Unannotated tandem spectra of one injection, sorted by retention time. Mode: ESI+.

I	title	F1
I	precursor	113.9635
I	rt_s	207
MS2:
mz:90.9437, rel:13
mz:100.9418, rel:13
mz:113.9650, rel:100
//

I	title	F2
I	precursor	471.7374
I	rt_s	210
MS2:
mz:86.0960, rel:100
mz:87.1011, rel:5
mz:110.0724, rel:8
mz:132.1022, rel:77
mz:159.0895, rel:12
mz:245.1869, rel:14
mz:296.1448, rel:17
mz:306.1221, rel:10
mz:324.1453, rel:13
mz:397.1794, rel:12
//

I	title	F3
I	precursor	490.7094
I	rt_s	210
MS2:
mz:146.0661, rel:14
mz:147.0776, rel:19
mz:198.0564, rel:12
mz:225.0210, rel:13
mz:342.2238, rel:12
mz:364.1509, rel:13
mz:421.9644, rel:15
mz:434.1752, rel:21
mz:488.1835, rel:13
mz:490.7109, rel:100
//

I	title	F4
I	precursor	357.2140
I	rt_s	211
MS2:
mz:81.0689, rel:7
mz:123.1168, rel:23
mz:143.0944, rel:17
mz:145.0484, rel:6
mz:156.1032, rel:9
mz:159.0606, rel:10
mz:202.1055, rel:15
mz:216.1234, rel:38
mz:250.1543, rel:93
mz:357.2141, rel:100
//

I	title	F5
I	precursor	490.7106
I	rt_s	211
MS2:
mz:102.0958, rel:21
mz:110.0709, rel:25
mz:130.0634, rel:34
mz:211.9425, rel:23
mz:317.3053, rel:20
mz:337.2047, rel:25
mz:339.1380, rel:25
mz:434.1691, rel:21
mz:456.9472, rel:20
mz:490.7156, rel:100
//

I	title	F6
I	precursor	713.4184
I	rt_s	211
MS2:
mz:159.0647, rel:43
mz:216.1230, rel:69
mz:269.9714, rel:10
mz:298.1915, rel:14
mz:433.4506, rel:10
mz:480.1758, rel:11
mz:579.9236, rel:10
mz:656.1478, rel:10
mz:677.3375, rel:10
mz:713.4190, rel:100
//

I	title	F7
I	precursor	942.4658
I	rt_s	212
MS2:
mz:156.0770, rel:23
mz:188.0658, rel:20
mz:325.1347, rel:19
mz:332.0648, rel:21
mz:375.1501, rel:18
mz:473.2290, rel:18
mz:494.0342, rel:18
mz:528.7620, rel:21
mz:574.6213, rel:28
mz:942.4655, rel:100
//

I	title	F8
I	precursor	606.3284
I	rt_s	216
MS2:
mz:86.0967, rel:24
mz:158.1139, rel:15
mz:159.0867, rel:33
mz:181.0596, rel:14
mz:202.1135, rel:14
mz:408.2530, rel:17
mz:509.9070, rel:17
mz:531.7791, rel:35
mz:594.3225, rel:17
mz:606.3334, rel:100
//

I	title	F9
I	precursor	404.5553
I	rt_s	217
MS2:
mz:86.0958, rel:100
mz:110.0717, rel:18
mz:130.0656, rel:17
mz:132.1033, rel:68
mz:157.7986, rel:11
mz:159.0875, rel:34
mz:204.1389, rel:11
mz:225.1738, rel:10
mz:228.0960, rel:10
mz:245.1847, rel:10
//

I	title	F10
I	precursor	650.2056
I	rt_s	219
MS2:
mz:104.1074, rel:9
mz:112.1110, rel:18
mz:315.0494, rel:7
mz:419.2299, rel:8
mz:474.1729, rel:100
mz:475.1779, rel:50
mz:476.1671, rel:8
mz:477.1748, rel:10
mz:488.9306, rel:7
mz:650.2095, rel:72
//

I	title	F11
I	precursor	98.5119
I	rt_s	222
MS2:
mz:77.9996, rel:18
mz:82.9915, rel:16
mz:87.0036, rel:100
mz:88.0051, rel:20
mz:90.9484, rel:17
mz:95.0143, rel:18
mz:96.0109, rel:15
//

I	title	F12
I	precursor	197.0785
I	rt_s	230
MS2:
mz:87.0446, rel:4
mz:96.9879, rel:5
mz:113.9631, rel:5
mz:135.0453, rel:4
mz:138.9966, rel:5
mz:158.0060, rel:5
mz:175.0369, rel:4
mz:176.0157, rel:4
mz:195.0922, rel:4
mz:197.0793, rel:100
//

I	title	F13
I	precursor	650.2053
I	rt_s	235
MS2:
mz:104.0638, rel:8
mz:112.1128, rel:13
mz:184.0749, rel:11
mz:195.1074, rel:8
mz:228.1402, rel:9
mz:269.0300, rel:13
mz:474.1713, rel:100
mz:475.1761, rel:41
mz:476.1790, rel:19
mz:650.2076, rel:55
//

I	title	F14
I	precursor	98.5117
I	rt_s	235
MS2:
mz:76.0164, rel:26
mz:77.9962, rel:19
mz:79.0060, rel:7
mz:82.9945, rel:5
mz:87.0046, rel:100
mz:95.0102, rel:17
mz:96.0103, rel:40
mz:97.0052, rel:22
//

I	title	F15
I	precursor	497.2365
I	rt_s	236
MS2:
mz:130.8881, rel:15
mz:159.1207, rel:17
mz:202.1323, rel:14
mz:239.1808, rel:18
mz:257.1884, rel:28
mz:282.1091, rel:15
mz:303.1891, rel:24
mz:321.1096, rel:100
mz:329.1136, rel:15
mz:337.0529, rel:15
//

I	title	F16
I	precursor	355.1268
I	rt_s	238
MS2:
mz:145.9640, rel:15
mz:160.8679, rel:13
mz:181.0826, rel:24
mz:279.1105, rel:24
mz:311.1155, rel:15
mz:311.8699, rel:14
mz:323.0986, rel:76
mz:325.0764, rel:22
mz:353.1946, rel:17
mz:355.1285, rel:100
//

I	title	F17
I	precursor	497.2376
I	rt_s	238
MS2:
mz:117.0709, rel:32
mz:232.0660, rel:18
mz:257.1873, rel:22
mz:286.1800, rel:23
mz:303.1978, rel:64
mz:305.8170, rel:19
mz:307.9655, rel:18
mz:321.1117, rel:100
mz:321.2108, rel:19
mz:322.2153, rel:24
//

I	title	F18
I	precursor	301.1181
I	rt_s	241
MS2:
mz:198.0804, rel:17
mz:207.0178, rel:16
mz:211.0915, rel:15
mz:213.0999, rel:35
mz:226.0842, rel:22
mz:241.0962, rel:87
mz:242.1002, rel:14
mz:283.1088, rel:100
mz:299.1416, rel:53
mz:301.1193, rel:50
//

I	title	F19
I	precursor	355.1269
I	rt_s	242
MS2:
mz:110.9748, rel:21
mz:159.1114, rel:17
mz:160.1219, rel:35
mz:202.1101, rel:19
mz:249.0211, rel:16
mz:283.1025, rel:17
mz:299.0893, rel:21
mz:323.0950, rel:100
mz:353.1726, rel:26
mz:355.1286, rel:84
//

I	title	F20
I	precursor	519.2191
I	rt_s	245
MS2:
mz:194.9720, rel:19
mz:245.9282, rel:18
mz:343.1903, rel:100
mz:344.1949, rel:19
mz:381.0226, rel:27
mz:384.9099, rel:17
mz:435.0526, rel:17
mz:500.6581, rel:25
mz:507.5024, rel:46
mz:519.2224, rel:65
//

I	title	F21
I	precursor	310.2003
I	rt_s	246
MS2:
mz:85.0290, rel:73
mz:98.9742, rel:14
mz:123.1146, rel:18
mz:144.1043, rel:17
mz:250.0760, rel:15
mz:251.1396, rel:14
mz:258.8614, rel:17
mz:277.1025, rel:25
mz:296.0926, rel:14
mz:310.2047, rel:100
//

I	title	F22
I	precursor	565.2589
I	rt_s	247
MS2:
mz:110.0694, rel:18
mz:181.0528, rel:18
mz:217.0324, rel:44
mz:300.1409, rel:27
mz:303.2263, rel:20
mz:389.2311, rel:100
mz:390.2359, rel:32
mz:407.2314, rel:19
mz:514.9517, rel:18
mz:565.2649, rel:71
//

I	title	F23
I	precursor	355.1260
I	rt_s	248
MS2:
mz:151.0666, rel:5
mz:220.0402, rel:5
mz:279.1076, rel:7
mz:282.1106, rel:5
mz:295.1142, rel:8
mz:303.1843, rel:5
mz:323.1005, rel:100
mz:324.1056, rel:9
mz:328.7902, rel:5
mz:355.1277, rel:58
//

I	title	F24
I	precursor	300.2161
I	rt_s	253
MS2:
mz:85.0272, rel:34
mz:139.1106, rel:18
mz:154.0621, rel:12
mz:211.1224, rel:11
mz:233.0772, rel:10
mz:239.1170, rel:11
mz:241.1488, rel:16
mz:283.1056, rel:15
mz:284.1121, rel:18
mz:300.2176, rel:100
//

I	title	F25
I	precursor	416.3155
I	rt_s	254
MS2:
mz:222.0873, rel:4
mz:225.0971, rel:3
mz:240.1239, rel:3
mz:271.1502, rel:4
mz:292.3120, rel:2
mz:299.1397, rel:60
mz:300.1413, rel:12
mz:358.2238, rel:2
mz:362.1203, rel:2
mz:416.3151, rel:100
//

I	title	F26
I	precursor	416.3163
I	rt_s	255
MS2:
mz:172.0955, rel:4
mz:224.0948, rel:5
mz:225.1000, rel:6
mz:226.1059, rel:6
mz:239.1192, rel:7
mz:271.1436, rel:9
mz:299.1383, rel:100
mz:300.1422, rel:17
mz:414.2354, rel:6
mz:416.3159, rel:93
//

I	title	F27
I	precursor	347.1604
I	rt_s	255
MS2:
mz:143.0930, rel:8
mz:174.0916, rel:8
mz:176.0713, rel:9
mz:176.9012, rel:8
mz:214.0967, rel:11
mz:215.1175, rel:100
mz:301.1501, rel:9
mz:315.1405, rel:29
mz:322.0863, rel:8
mz:347.1632, rel:70
//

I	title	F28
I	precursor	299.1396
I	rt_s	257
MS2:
mz:84.9567, rel:13
mz:93.0726, rel:16
mz:124.9915, rel:14
mz:160.9346, rel:15
mz:182.1450, rel:17
mz:207.0476, rel:14
mz:209.0385, rel:15
mz:229.0542, rel:17
mz:237.1031, rel:18
mz:299.1400, rel:100
//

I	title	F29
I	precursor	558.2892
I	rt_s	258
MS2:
mz:149.1288, rel:25
mz:199.0170, rel:32
mz:295.0593, rel:23
mz:329.2110, rel:27
mz:347.2203, rel:69
mz:348.2218, rel:22
mz:365.2378, rel:100
mz:366.2305, rel:29
mz:387.2132, rel:49
mz:554.1915, rel:22
//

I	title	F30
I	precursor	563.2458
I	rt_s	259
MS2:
mz:85.0615, rel:13
mz:113.0188, rel:14
mz:117.9932, rel:13
mz:199.0211, rel:19
mz:299.1422, rel:13
mz:349.2091, rel:13
mz:387.2155, rel:21
mz:388.2260, rel:19
mz:503.0689, rel:18
mz:563.2522, rel:100
//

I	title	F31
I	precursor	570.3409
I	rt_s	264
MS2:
mz:86.0975, rel:7
mz:104.1071, rel:43
mz:124.9971, rel:9
mz:184.0730, rel:100
mz:282.8901, rel:5
mz:412.2117, rel:17
mz:452.2517, rel:15
mz:534.3151, rel:8
mz:552.3215, rel:26
mz:570.3426, rel:62
//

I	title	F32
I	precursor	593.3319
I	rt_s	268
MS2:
mz:86.0946, rel:24
mz:184.0731, rel:45
mz:211.1206, rel:35
mz:343.1577, rel:100
mz:344.1447, rel:38
mz:344.1733, rel:97
mz:345.1803, rel:40
mz:468.2541, rel:25
mz:591.3172, rel:31
mz:593.3315, rel:96
//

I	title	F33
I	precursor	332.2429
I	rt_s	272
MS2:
mz:85.0282, rel:32
mz:116.0693, rel:4
mz:145.0560, rel:6
mz:167.0633, rel:4
mz:202.0725, rel:5
mz:249.0110, rel:4
mz:272.1588, rel:4
mz:284.1310, rel:4
mz:330.1297, rel:4
mz:332.2440, rel:100
//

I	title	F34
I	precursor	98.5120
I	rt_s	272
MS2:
mz:76.0200, rel:5
mz:77.9990, rel:38
mz:78.9966, rel:5
mz:86.0063, rel:10
mz:87.0033, rel:100
mz:87.0262, rel:7
mz:88.0025, rel:5
mz:95.9830, rel:6
mz:96.0091, rel:43
mz:97.0074, rel:16
//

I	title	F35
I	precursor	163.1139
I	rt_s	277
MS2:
mz:120.0247, rel:53
mz:121.0987, rel:84
mz:136.0739, rel:58
mz:137.0514, rel:53
mz:140.0610, rel:100
mz:145.0654, rel:95
mz:145.1031, rel:90
mz:151.0703, rel:82
mz:152.0613, rel:56
mz:161.0408, rel:78
//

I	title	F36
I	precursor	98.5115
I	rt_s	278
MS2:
mz:77.9991, rel:55
mz:87.0040, rel:100
mz:96.0084, rel:75
//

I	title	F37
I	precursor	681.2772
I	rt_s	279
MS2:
mz:136.0712, rel:19
mz:162.0786, rel:23
mz:187.0875, rel:21
mz:190.0885, rel:20
mz:205.0968, rel:34
mz:300.1043, rel:20
mz:301.1169, rel:29
mz:649.2473, rel:100
mz:650.2527, rel:84
mz:681.2747, rel:45
//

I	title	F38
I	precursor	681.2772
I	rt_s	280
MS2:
mz:188.0686, rel:21
mz:205.0959, rel:15
mz:291.1581, rel:15
mz:361.1093, rel:15
mz:490.0325, rel:14
mz:562.0731, rel:15
mz:649.2532, rel:100
mz:650.2569, rel:54
mz:651.2648, rel:25
mz:681.2738, rel:21
//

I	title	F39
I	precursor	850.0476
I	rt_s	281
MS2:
mz:135.1230, rel:25
mz:245.9369, rel:30
mz:299.9287, rel:35
mz:346.0991, rel:25
mz:356.0437, rel:20
mz:583.9796, rel:19
mz:744.4863, rel:22
mz:808.0038, rel:100
mz:808.9990, rel:20
mz:850.0543, rel:50
//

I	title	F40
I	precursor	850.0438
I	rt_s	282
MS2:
mz:120.0762, rel:13
mz:129.0992, rel:17
mz:201.1642, rel:15
mz:255.2238, rel:19
mz:414.9856, rel:15
mz:451.9408, rel:15
mz:578.6248, rel:14
mz:808.0017, rel:100
mz:808.9999, rel:14
mz:850.0505, rel:14
//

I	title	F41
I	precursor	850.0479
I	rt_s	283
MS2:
mz:173.0065, rel:14
mz:192.0105, rel:15
mz:386.3620, rel:14
mz:513.1099, rel:13
mz:675.9767, rel:16
mz:710.1183, rel:13
mz:808.0101, rel:100
mz:809.0022, rel:26
mz:839.7093, rel:15
mz:844.2961, rel:13
//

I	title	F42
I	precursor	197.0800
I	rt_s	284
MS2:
mz:101.0268, rel:12
mz:106.9935, rel:11
mz:111.0416, rel:11
mz:115.0412, rel:14
mz:154.0590, rel:14
mz:160.0620, rel:12
mz:164.0692, rel:11
mz:165.0205, rel:14
mz:173.0350, rel:13
mz:197.0825, rel:100
//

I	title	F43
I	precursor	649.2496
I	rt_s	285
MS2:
mz:184.0748, rel:23
mz:281.1254, rel:18
mz:299.1372, rel:34
mz:301.1159, rel:18
mz:325.1194, rel:100
mz:327.1319, rel:26
mz:452.2716, rel:24
mz:631.2366, rel:28
mz:632.2396, rel:26
mz:649.2430, rel:21
//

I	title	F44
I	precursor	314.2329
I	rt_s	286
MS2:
mz:83.0891, rel:12
mz:85.0280, rel:36
mz:135.1147, rel:12
mz:193.0817, rel:15
mz:255.1129, rel:16
mz:255.1562, rel:26
mz:295.0860, rel:12
mz:299.1430, rel:15
mz:312.2171, rel:18
mz:314.2293, rel:100
//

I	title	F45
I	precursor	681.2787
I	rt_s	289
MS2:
mz:250.1194, rel:9
mz:267.1061, rel:10
mz:271.1429, rel:20
mz:285.1244, rel:9
mz:299.1394, rel:100
mz:319.1783, rel:12
mz:369.1384, rel:12
mz:429.1653, rel:92
mz:430.1726, rel:20
mz:530.1992, rel:9
//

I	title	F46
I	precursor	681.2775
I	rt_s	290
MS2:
mz:224.1070, rel:10
mz:299.1375, rel:100
mz:300.1431, rel:20
mz:411.1541, rel:10
mz:429.1632, rel:64
mz:430.1772, rel:31
mz:522.2691, rel:9
mz:649.2610, rel:17
mz:650.2492, rel:13
mz:681.2782, rel:15
//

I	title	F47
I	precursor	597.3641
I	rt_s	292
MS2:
mz:117.0664, rel:20
mz:147.0847, rel:23
mz:184.0723, rel:100
mz:229.2059, rel:23
mz:442.0430, rel:21
mz:537.2374, rel:23
mz:543.3323, rel:75
mz:561.3360, rel:44
mz:562.3561, rel:35
mz:594.3395, rel:45
//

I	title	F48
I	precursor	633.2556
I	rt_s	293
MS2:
mz:198.1231, rel:15
mz:228.8761, rel:18
mz:240.8318, rel:15
mz:243.1160, rel:20
mz:270.1007, rel:37
mz:285.1221, rel:18
mz:345.1451, rel:100
mz:347.1663, rel:17
mz:461.3342, rel:19
mz:633.2647, rel:31
//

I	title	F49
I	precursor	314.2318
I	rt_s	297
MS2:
mz:85.0279, rel:34
mz:123.0789, rel:2
mz:153.1248, rel:5
mz:157.0440, rel:8
mz:171.1332, rel:3
mz:253.1091, rel:3
mz:255.1600, rel:15
mz:256.1629, rel:4
mz:262.1626, rel:3
mz:314.2340, rel:100
//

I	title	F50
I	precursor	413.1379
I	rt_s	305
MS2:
mz:99.0449, rel:13
mz:123.1115, rel:13
mz:142.9382, rel:100
mz:144.9342, rel:21
mz:159.1176, rel:16
mz:198.0099, rel:13
mz:239.1312, rel:14
mz:254.2015, rel:22
mz:301.1386, rel:13
mz:369.0926, rel:14
//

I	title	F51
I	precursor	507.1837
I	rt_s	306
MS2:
mz:234.9568, rel:20
mz:270.1962, rel:21
mz:299.1333, rel:29
mz:343.1389, rel:35
mz:345.1803, rel:23
mz:443.0909, rel:20
mz:443.1371, rel:100
mz:484.1573, rel:35
mz:490.3220, rel:20
mz:500.6029, rel:22
//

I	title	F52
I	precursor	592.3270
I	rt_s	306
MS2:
mz:104.1059, rel:51
mz:125.0014, rel:20
mz:145.0983, rel:12
mz:184.0729, rel:100
mz:190.0612, rel:11
mz:199.1511, rel:11
mz:271.2061, rel:19
mz:301.1199, rel:11
mz:476.9881, rel:11
mz:590.3103, rel:18
//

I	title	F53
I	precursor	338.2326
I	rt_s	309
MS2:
mz:80.0561, rel:5
mz:85.0271, rel:16
mz:159.1194, rel:7
mz:174.0922, rel:6
mz:235.0255, rel:5
mz:256.9652, rel:6
mz:269.0854, rel:5
mz:271.1165, rel:6
mz:300.1135, rel:6
mz:338.2345, rel:100
//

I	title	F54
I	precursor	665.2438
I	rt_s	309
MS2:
mz:162.0523, rel:18
mz:188.0701, rel:52
mz:191.0815, rel:18
mz:312.9603, rel:21
mz:315.0993, rel:29
mz:315.1359, rel:100
mz:333.1111, rel:100
mz:334.1025, rel:25
mz:486.2429, rel:20
mz:529.2042, rel:21
//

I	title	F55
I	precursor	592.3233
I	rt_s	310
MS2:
mz:86.0966, rel:13
mz:104.1067, rel:34
mz:125.0011, rel:19
mz:184.0719, rel:100
mz:185.0789, rel:17
mz:452.2079, rel:6
mz:574.3137, rel:17
mz:576.3412, rel:7
mz:590.3055, rel:14
mz:592.3183, rel:71
//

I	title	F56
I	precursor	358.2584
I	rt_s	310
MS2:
mz:81.0687, rel:9
mz:95.0843, rel:20
mz:137.1314, rel:31
mz:152.9821, rel:6
mz:155.1405, rel:15
mz:171.1027, rel:6
mz:184.1322, rel:8
mz:282.1044, rel:8
mz:297.0387, rel:6
mz:358.2599, rel:100
//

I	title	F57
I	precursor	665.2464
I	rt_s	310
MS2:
mz:189.1035, rel:17
mz:217.0784, rel:21
mz:233.0976, rel:40
mz:255.1089, rel:18
mz:269.0910, rel:25
mz:291.1007, rel:19
mz:315.1016, rel:60
mz:315.1347, rel:100
mz:333.1113, rel:59
mz:413.6566, rel:17
//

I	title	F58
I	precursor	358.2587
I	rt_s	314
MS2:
mz:81.0690, rel:39
mz:84.0837, rel:15
mz:85.0306, rel:31
mz:95.0872, rel:26
mz:106.0796, rel:15
mz:121.1032, rel:21
mz:137.1346, rel:19
mz:214.0913, rel:15
mz:235.0183, rel:17
mz:358.2599, rel:100
//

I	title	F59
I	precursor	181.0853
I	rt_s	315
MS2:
mz:89.0582, rel:66
mz:113.9596, rel:52
mz:118.1426, rel:75
mz:124.0422, rel:62
mz:141.9621, rel:100
mz:145.1021, rel:62
mz:158.0928, rel:58
mz:159.0251, rel:94
mz:159.9708, rel:45
mz:169.0954, rel:59
//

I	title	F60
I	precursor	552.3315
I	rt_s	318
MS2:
mz:104.1060, rel:59
mz:184.0738, rel:100
mz:260.0372, rel:16
mz:299.1366, rel:16
mz:336.7903, rel:17
mz:345.1494, rel:15
mz:418.1623, rel:17
mz:445.1556, rel:17
mz:534.3173, rel:20
mz:552.3267, rel:56
//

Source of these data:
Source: Homo sapiens
Instrument: maXis 4G
Preparation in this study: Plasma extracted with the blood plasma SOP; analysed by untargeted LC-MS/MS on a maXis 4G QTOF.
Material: blood plasma
Clinical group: healthy
Dataset: Nobel twin study blood plasma
Accession: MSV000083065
